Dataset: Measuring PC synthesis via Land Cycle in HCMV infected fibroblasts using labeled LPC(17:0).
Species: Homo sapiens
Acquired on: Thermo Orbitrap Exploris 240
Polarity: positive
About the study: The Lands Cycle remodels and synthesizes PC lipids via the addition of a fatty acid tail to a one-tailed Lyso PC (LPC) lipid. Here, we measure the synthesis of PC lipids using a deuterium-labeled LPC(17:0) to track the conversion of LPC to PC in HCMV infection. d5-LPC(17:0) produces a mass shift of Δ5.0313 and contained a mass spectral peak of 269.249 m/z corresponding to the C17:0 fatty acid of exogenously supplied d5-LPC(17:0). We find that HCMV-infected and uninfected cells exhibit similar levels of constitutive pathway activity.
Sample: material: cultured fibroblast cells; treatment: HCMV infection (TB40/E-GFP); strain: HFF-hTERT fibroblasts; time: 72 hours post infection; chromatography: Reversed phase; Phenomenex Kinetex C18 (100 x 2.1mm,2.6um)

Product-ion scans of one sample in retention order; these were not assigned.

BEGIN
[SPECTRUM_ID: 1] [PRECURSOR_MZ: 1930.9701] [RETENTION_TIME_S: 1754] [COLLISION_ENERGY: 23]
154.8915   0.15, 202.0779   1.00, 228.9655   0.67, 230.0838   0.17,
276.7853   0.16, 360.8009   0.16, 539.2812   0.15, 665.0018   0.16,
843.9683   0.20
END

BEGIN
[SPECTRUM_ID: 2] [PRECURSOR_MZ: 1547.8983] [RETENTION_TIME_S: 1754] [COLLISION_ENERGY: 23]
201.1015   0.22, 202.0781   1.00, 203.0813   0.32, 213.2497   0.25,
284.3383   0.24, 406.9275   0.21, 624.9077   0.22, 923.6829   0.24,
1416.7567   0.26
END

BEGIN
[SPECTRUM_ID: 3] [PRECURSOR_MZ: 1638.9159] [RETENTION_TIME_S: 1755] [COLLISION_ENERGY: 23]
202.0779   1.00, 219.3154   0.19, 268.0784   0.20, 278.0051   0.16,
290.1207   0.17, 290.3363   0.16, 295.8826   0.15, 316.0002   0.19,
319.6468   0.21, 550.2354   0.18, 553.2758   0.19, 967.7043   0.19
END

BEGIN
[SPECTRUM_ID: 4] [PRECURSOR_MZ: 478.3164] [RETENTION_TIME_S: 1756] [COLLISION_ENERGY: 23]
88.9784   0.16, 105.9763   0.17, 127.9213   0.18, 202.0780   1.00,
228.9649   0.20, 231.1937   0.15, 262.9174   0.16, 465.3676   0.17
END

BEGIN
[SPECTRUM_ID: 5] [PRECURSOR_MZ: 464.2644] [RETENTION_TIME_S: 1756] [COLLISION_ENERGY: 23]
62.0428   0.22, 86.9470   0.18, 119.9112   0.19, 202.0780   1.00,
203.0821   0.19, 238.8931   0.19, 250.9226   0.19, 267.1998   0.18,
358.2602   0.17, 454.0673   0.21
END

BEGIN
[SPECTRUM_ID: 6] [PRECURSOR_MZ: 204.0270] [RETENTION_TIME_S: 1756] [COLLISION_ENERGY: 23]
77.0699   0.11, 112.8413   0.12, 118.1104   0.11, 202.0782   0.47,
204.0271   1.00
END

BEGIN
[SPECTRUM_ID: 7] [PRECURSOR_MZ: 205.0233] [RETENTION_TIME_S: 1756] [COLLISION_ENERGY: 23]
71.0811   0.08, 88.9782   0.20, 119.8585   0.10, 202.0784   0.42,
203.0856   0.09, 205.0232   1.00
END

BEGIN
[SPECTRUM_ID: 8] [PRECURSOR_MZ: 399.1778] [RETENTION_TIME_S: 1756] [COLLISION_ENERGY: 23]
54.3100   0.02, 59.6833   0.02, 60.6586   0.02, 79.6932   0.02,
88.3103   0.02, 125.9786   0.02, 145.6915   0.02, 161.2798   0.02,
169.5184   0.02, 203.2402   0.02, 208.4661   0.02, 208.5843   0.02,
399.1776   1.00
END

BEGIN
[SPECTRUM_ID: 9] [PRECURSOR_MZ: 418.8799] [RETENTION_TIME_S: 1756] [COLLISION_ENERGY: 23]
54.0513   0.85, 109.8897   0.88, 138.8506   1.00, 163.8211   0.88,
215.2469   0.81, 406.1688   0.92
END

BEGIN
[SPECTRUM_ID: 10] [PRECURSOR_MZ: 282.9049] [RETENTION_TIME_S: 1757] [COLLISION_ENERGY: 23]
51.0589   0.81, 58.0027   0.77, 116.1150   1.00
END

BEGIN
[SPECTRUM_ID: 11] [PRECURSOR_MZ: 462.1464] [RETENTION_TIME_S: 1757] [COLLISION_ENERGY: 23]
50.2946   0.58, 51.7012   0.68, 51.8856   0.77, 53.3791   0.63,
54.4663   0.60, 56.4078   0.63, 66.2670   0.72, 72.3197   0.71,
73.4496   0.69, 77.1223   0.65, 161.0349   0.72, 226.4056   1.00,
371.7200   0.67
END

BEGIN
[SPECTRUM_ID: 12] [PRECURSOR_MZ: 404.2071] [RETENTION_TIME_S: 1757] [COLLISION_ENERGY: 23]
80.9346   1.00, 96.8605   0.86, 102.0909   0.79, 115.9549   0.85,
115.9604   0.78, 125.8951   0.88, 163.0723   0.89, 326.6866   0.85
END

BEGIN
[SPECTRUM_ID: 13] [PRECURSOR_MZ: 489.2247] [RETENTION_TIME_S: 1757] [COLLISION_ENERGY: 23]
67.9841   0.06, 82.0528   0.06, 122.0706   0.05, 170.9867   0.05,
193.7787   0.06, 418.9980   0.07, 440.8459   0.06, 489.2249   1.00
END

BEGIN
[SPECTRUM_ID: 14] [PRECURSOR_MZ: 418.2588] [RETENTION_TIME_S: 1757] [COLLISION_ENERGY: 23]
90.0009   0.84, 91.8909   0.93, 99.1273   0.99, 102.9447   1.00,
196.9789   0.91, 228.9624   0.94, 316.7182   0.87, 397.3038   0.90
END

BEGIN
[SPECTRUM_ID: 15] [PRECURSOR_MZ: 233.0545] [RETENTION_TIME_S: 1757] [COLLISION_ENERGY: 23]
88.9783   0.16, 96.0139   0.13, 127.0923   0.14, 184.0616   0.18,
202.0896   0.33, 211.0674   0.15, 212.8702   0.16, 222.9117   0.15,
228.9679   0.19, 233.0546   1.00
END

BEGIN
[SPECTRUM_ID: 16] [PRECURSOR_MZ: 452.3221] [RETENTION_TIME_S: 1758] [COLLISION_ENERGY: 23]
58.9710   0.76, 62.8854   0.63, 69.0407   0.72, 420.4798   1.00
END

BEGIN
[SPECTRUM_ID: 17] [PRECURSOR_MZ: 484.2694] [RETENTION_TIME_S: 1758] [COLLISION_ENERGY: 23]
58.0341   0.43, 62.9953   0.47, 114.8874   0.46, 158.9299   0.41,
202.0896   0.93, 456.9894   0.44, 484.2754   1.00
END

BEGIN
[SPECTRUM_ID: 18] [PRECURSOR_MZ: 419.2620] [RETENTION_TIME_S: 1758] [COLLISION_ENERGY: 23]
88.9781   0.51, 200.8150   0.48, 202.0896   1.00, 223.0707   0.56,
289.0847   0.52, 386.8108   0.50
END

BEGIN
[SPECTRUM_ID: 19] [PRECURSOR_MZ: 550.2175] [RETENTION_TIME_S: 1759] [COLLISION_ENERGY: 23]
95.9170   0.49, 102.1144   0.51, 202.0895   1.00, 376.7013   0.56,
391.9814   0.48, 485.7527   0.57
END

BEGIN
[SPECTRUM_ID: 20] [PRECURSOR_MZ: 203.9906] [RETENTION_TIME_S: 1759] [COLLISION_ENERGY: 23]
52.0105   0.14, 76.0620   0.13, 129.1309   0.14, 142.9763   0.15,
202.0895   0.29, 203.9902   1.00
END

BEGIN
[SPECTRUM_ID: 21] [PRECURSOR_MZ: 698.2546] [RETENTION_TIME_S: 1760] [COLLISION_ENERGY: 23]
78.8737   0.45, 163.0249   0.42, 228.9664   1.00, 231.8721   0.39,
266.2417   0.45, 276.9335   0.40, 295.1031   0.71, 312.6626   0.39,
663.6438   0.47
END

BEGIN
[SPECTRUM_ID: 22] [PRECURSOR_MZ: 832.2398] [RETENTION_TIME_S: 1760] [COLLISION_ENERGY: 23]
116.9730   0.10, 150.0142   0.10, 170.1484   0.09, 281.0516   0.13,
299.0621   0.21, 355.0695   1.00, 359.0295   0.12, 415.0387   0.10,
429.0896   0.16, 467.6903   0.09, 550.8555   0.09
END

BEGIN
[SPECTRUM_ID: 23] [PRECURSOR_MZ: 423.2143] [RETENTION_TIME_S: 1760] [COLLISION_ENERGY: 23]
54.9209   0.06, 70.9524   0.05, 72.9311   0.05, 154.1898   0.06,
202.0895   0.11, 250.2081   0.07, 412.8795   0.06, 423.2139   1.00
END

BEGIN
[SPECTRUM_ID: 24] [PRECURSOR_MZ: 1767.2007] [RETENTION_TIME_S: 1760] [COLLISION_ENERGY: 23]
163.7623   0.75, 231.0787   0.80, 263.7432   0.73, 313.6616   0.80,
425.9795   1.00, 677.7347   0.79, 954.4276   0.80, 1643.5121   0.93
END

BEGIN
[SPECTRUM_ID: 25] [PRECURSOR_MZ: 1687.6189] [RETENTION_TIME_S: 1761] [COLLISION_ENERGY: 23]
178.2167   0.70, 186.0174   0.59, 202.0893   1.00, 223.2971   0.58,
228.9703   0.56, 288.6093   0.54, 352.1790   0.61, 352.2053   0.68,
355.4990   0.57, 380.1832   0.63, 490.9602   0.54, 587.7559   0.62,
613.6685   0.67, 624.2205   0.69, 1284.6178   0.69, 1604.5536   0.81,
1664.5985   0.68
END

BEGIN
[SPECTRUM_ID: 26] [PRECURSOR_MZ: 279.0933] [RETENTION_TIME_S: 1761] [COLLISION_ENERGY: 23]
51.0545   0.05, 167.9236   0.06, 173.0185   0.05, 202.0895   0.10,
251.9737   0.05, 254.9522   0.06, 258.9463   0.06, 261.1470   0.05,
279.0934   1.00
END

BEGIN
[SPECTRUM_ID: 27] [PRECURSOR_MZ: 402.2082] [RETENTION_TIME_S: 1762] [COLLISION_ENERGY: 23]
51.6959   1.00, 53.5365   0.85, 71.2249   0.76, 86.0627   0.92,
122.8238   0.76, 168.4985   0.82
END

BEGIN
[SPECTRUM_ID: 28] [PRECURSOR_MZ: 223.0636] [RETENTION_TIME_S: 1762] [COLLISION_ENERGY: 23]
71.0936   0.24, 115.9159   0.21, 166.0860   0.28, 223.0636   1.00
END

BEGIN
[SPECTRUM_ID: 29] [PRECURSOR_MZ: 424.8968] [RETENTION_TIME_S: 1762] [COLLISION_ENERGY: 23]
56.9167   0.56, 83.0114   0.56, 98.1045   0.60, 152.0974   0.51,
174.1839   0.52, 198.1319   0.56, 202.0896   1.00, 300.1099   0.54,
408.9395   0.55
END

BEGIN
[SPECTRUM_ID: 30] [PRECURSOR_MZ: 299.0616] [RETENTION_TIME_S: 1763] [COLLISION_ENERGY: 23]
159.0898   0.52, 185.9970   0.60, 225.1272   1.00
END
